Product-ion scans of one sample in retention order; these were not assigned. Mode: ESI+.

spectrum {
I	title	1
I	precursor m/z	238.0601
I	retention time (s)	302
|mz|Intensity|
|-----|-----|
|159.0654|100|
|161.0701|72|
|160.0683|22|
|215.0593|5|
|138.9585|3|
|155.9740|3|
|159.9531|3|
|198.8804|3|
|179.0333|3|
|117.0545|3|
|136.0972|3|
}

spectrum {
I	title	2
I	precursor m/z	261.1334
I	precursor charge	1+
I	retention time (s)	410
|mz|Intensity|
|-----|-----|
|261.1316|100|
|99.0077|15|
|117.0183|11|
|167.8934|4|
|151.1381|4|
}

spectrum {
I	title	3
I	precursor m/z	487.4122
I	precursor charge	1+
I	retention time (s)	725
|mz|Intensity|
|-----|-----|
|487.4135|100|
|123.0418|11|
|209.0784|11|
|137.0574|5|
|197.0780|5|
|223.0944|4|
|181.0840|3|
|283.1165|3|
|357.1519|2|
|297.1312|2|
|237.1086|2|
|207.0997|1|
|195.0992|1|
|123.0801|1|
}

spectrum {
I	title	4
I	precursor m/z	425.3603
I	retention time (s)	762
|mz|Intensity|
|-----|-----|
|425.3600|100|
|237.1098|27|
|123.0417|24|
|179.0681|11|
|295.1518|10|
|137.0574|8|
|195.0988|7|
|181.0837|6|
|193.0838|6|
|177.0882|5|
|235.1306|4|
|209.0778|3|
|351.1772|3|
|253.1425|3|
}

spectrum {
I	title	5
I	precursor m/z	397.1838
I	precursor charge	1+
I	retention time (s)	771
|mz|Intensity|
|-----|-----|
|209.0787|100|
|397.1806|85|
|123.0417|55|
|237.1099|45|
|193.0838|33|
|267.1206|27|
|137.0574|25|
|207.0998|20|
|121.0626|13|
|179.0680|13|
|177.0889|10|
|223.0936|8|
|249.1091|8|
|323.1448|8|
}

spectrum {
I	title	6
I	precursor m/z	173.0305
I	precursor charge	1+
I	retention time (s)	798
|mz|Intensity|
|-----|-----|
|150.0144|100|
|122.0194|58|
|132.0037|17|
|99.0034|10|
|149.9406|7|
|173.0304|3|
|90.9033|2|
|97.0078|2|
}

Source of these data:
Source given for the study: Coral
Mass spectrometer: Q Exactive
Project: Coral Organelles
Keywords: Coral, non-targted metabolomics
MassIVE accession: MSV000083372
